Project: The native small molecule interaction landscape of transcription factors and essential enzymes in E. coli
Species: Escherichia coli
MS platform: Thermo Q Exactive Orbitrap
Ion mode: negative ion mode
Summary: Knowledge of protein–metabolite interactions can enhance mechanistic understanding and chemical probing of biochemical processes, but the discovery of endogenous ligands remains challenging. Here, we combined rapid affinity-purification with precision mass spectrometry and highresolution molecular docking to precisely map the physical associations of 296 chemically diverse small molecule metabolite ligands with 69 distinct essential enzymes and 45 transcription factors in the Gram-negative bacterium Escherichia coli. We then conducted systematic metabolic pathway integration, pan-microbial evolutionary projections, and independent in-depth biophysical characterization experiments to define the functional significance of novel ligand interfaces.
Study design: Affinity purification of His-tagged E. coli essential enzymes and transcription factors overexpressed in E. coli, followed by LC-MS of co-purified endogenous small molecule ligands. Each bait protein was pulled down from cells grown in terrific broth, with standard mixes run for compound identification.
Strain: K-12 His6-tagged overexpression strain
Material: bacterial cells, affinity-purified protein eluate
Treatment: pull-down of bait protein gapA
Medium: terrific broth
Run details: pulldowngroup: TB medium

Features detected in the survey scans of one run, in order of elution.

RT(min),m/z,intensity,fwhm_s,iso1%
1.78,799.726,2.8e4,10,-
1.78,852.709,2.7e4,9,-
1.78,958.673,2.6e4,9,-
1.78,832.710,2.4e4,11,-
1.78,125.034,2.1e4,221,-
1.80,620.782,4.4e4,19,-
1.80,726.747,4.3e4,13,-
1.80,640.779,3.7e4,20,-
1.80,779.729,3.0e4,11,-
1.80,905.690,2.6e4,8,-
1.80,461.836,2.4e4,19,-
1.80,306.859,2.2e4,87,-
1.80,190.980,2.2e4,217,-
1.80,885.692,1.9e4,8,-
1.80,116.042,1.6e4,106,-
1.82,408.854,8.6e4,19,-
1.82,355.872,5.3e4,14,-
1.82,375.868,5.2e4,18,-
1.82,946.662,4.6e4,20,-
1.82,693.761,4.1e4,13,-
1.82,567.801,3.0e4,14,-
1.82,500.823,2.3e4,22,-
1.84,456.834,1.3e5,26,-
1.84,628.770,9.2e4,31,-
1.84,840.698,7.0e4,24,-
1.84,734.734,5.4e4,26,-
1.84,673.765,4.8e4,15,-
1.84,668.762,3.1e4,37,-
1.84,681.752,2.7e4,29,-
1.84,386.845,1.8e4,90,-
1.84,774.728,1.7e4,15,-
1.84,496.826,1.7e4,9,-
1.86,378.865,4.4e4,27,-
1.86,648.767,3.1e4,20,-
1.86,331.283,2.4e4,291,-
1.86,807.712,1.8e4,9,-
1.86,195.138,1.6e4,137,-
1.88,206.911,3.6e4,26,-
1.88,166.935,2.0e4,24,-
1.88,293.175,1.8e4,76,-
1.88,201.149,1.4e4,97,-
1.90,182.930,1.4e5,24,-
1.90,284.898,1.3e5,20,-
1.90,522.805,9.8e4,35,-
1.90,562.798,7.1e4,36,-
1.90,272.900,6.7e4,26,-
1.90,366.843,6.0e4,23,-
1.90,312.893,5.1e4,27,-
1.90,288.895,4.3e4,20,-
1.90,856.672,3.4e4,28,-
1.90,180.931,3.3e4,23,-
1.90,484.829,2.8e4,35,-
1.90,750.708,2.7e4,27,-
1.90,701.749,2.6e4,20,-
1.90,962.636,2.6e4,29,-
1.90,280.880,2.5e4,99,-
1.90,342.882,2.1e4,26,-
1.90,754.732,1.9e4,19,-
1.90,352.868,1.8e4,21,-
1.90,300.841,1.6e4,13,-
1.90,260.848,1.6e4,26,-
1.90,140.938,1.6e4,13,-
1.93,326.851,6.5e4,24,-
1.93,644.744,3.5e4,28,-
1.93,472.808,3.3e4,28,-
1.93,418.857,3.1e4,26,-
1.93,689.739,1.9e4,15,-
1.93,787.716,1.8e4,9,-
1.93,255.160,1.4e4,90,-
1.95,206.928,7.0e4,26,-
1.95,432.815,6.1e4,22,-
1.95,575.787,1.8e4,10,-
1.95,239.059,1.4e4,32,-
1.95,590.793,1.4e4,29,-
1.95,137.096,1.3e4,27,-
1.95,118.956,1.3e4,18,-
1.97,260.879,7.8e4,23,-
1.97,220.886,7.7e4,23,-
1.97,156.951,5.5e4,32,-
1.97,184.946,2.7e4,19,-
1.97,578.772,2.4e4,27,-
1.97,125.899,2.2e4,6,-
1.97,524.821,2.0e4,44,-
1.97,636.757,1.7e4,21,-
1.97,656.753,1.6e4,10,-
2.01,200.941,9.6e4,26,-
2.01,160.948,6.4e4,37,-
2.01,538.779,3.0e4,32,-
2.01,167.107,1.5e4,56,-
2.01,180.066,1.5e4,13,-
2.03,383.856,1.4e4,9,-
2.03,256.861,1.4e4,17,-
2.03,143.914,1.3e4,51,-
2.03,742.722,1.2e4,6,-
2.05,214.908,3.0e4,77,-
2.05,146.992,1.4e4,28,-
2.08,330.308,1.5e4,108,-
2.08,168.102,1.2e4,21,-
2.08,872.646,1.1e4,9,-
2.10,341.288,1.8e4,109,-
2.10,125.899,1.6e4,24,-
2.10,207.102,1.5e4,26,-
2.10,209.154,1.4e4,56,-
2.12,193.107,1.5e4,9,-
2.12,121.069,1.1e4,23,-
2.14,134.024,1.2e4,28,-
2.16,186.157,1.3e4,30,-
2.16,132.065,1.2e4,13,-
2.16,179.107,1.1e4,9,-
2.16,362.826,9.2e3,10,-
2.18,270.215,1.5e4,100,-
2.18,575.787,1.3e4,8,-
2.20,321.870,1.4e4,21,-
2.20,774.726,1.3e4,12,-
2.23,118.028,1.9e4,261,-
2.23,242.212,1.3e4,33,-
2.23,223.097,1.2e4,12,-
2.23,281.139,1.1e4,14,-
2.23,148.039,9.7e3,15,-
2.25,270.812,6.1e4,292,-
2.27,271.228,1.5e4,78,-
2.27,123.027,1.0e4,10,-
2.27,269.103,9.4e3,12,-
2.29,175.024,1.2e4,13,-
2.31,281.878,2.6e4,104,-
2.31,500.824,1.1e4,14,-
2.31,640.778,1.1e4,8,-
2.33,149.933,1.6e4,53,-
2.33,191.070,1.1e4,10,-
2.35,193.923,1.6e4,56,-
2.35,149.080,1.2e4,31,-
2.37,298.247,9.4e3,13,-
2.40,240.887,3.9e4,94,-
2.40,192.925,2.4e4,81,-
2.40,125.899,1.9e4,17,-
2.40,242.883,1.5e4,51,-
2.42,215.905,3.1e4,102,-
2.42,145.013,1.2e4,10,-
2.42,620.783,1.2e4,5,-
2.44,130.925,2.2e4,65,-
2.44,962.637,1.1e4,6,-
2.44,255.087,1.1e4,9,-
2.46,247.170,1.3e4,31,-
2.46,149.096,1.1e4,17,-
2.48,402.006,1.1e4,18,-
2.48,297.959,1.1e4,5,-
2.48,132.995,1.0e4,28,-
2.52,309.170,1.1e4,12,-
2.55,251.129,1.4e4,31,-
2.55,186.084,9.5e3,9,-
2.57,244.985,1.3e4,12,-
2.59,209.118,1.5e4,91,-
2.59,132.065,1.4e4,19,-
2.59,134.045,1.4e4,23,-
2.59,216.903,1.2e4,32,-
2.59,129.029,1.0e4,10,-
2.59,107.049,9.9e3,14,-
2.61,158.992,1.2e4,12,-
2.61,186.121,1.2e4,17,-
2.61,142.899,1.1e4,35,-
2.61,239.201,1.0e4,41,-
2.61,134.060,1.0e4,26,-
2.61,130.094,9.5e3,10,-
2.63,200.894,2.2e4,82,-
2.63,215.009,1.4e4,85,-
2.65,321.870,1.5e4,50,-
2.65,159.084,1.2e4,19,-
2.65,223.118,1.1e4,6,-
2.67,346.852,2.2e4,94,-
2.67,125.899,1.9e4,6,-
2.67,320.872,1.6e4,33,-
2.67,197.902,1.3e4,18,-
2.67,179.107,1.1e4,10,-
2.70,223.097,1.4e4,51,-
2.70,282.947,1.2e4,13,-
2.72,180.066,1.2e4,30,-
2.74,109.941,1.3e4,23,-
2.74,247.082,1.2e4,5,-
2.76,283.118,1.3e4,49,-
2.76,492.808,1.1e4,24,-
2.76,233.924,1.1e4,5,-
2.78,125.899,2.1e4,6,-
2.80,172.974,1.2e4,31,-
2.80,165.003,1.1e4,9,-
2.80,134.023,9.6e3,9,-
2.80,147.044,8.9e3,6,-
2.82,1381.968,1.4e4,87,-
2.82,168.910,1.2e4,31,-
2.82,313.165,1.1e4,6,-
2.82,186.157,1.0e4,13,-
2.82,116.024,9.8e3,14,-
2.85,118.050,3.0e4,115,-
2.85,162.076,2.8e4,309,-
2.85,205.086,1.3e4,19,-
2.85,297.134,1.2e4,24,-
2.85,309.170,1.0e4,21,-
2.87,125.898,1.9e4,9,-
2.89,250.144,1.4e4,77,-
2.89,197.987,1.1e4,18,-
2.91,129.029,1.3e4,12,-
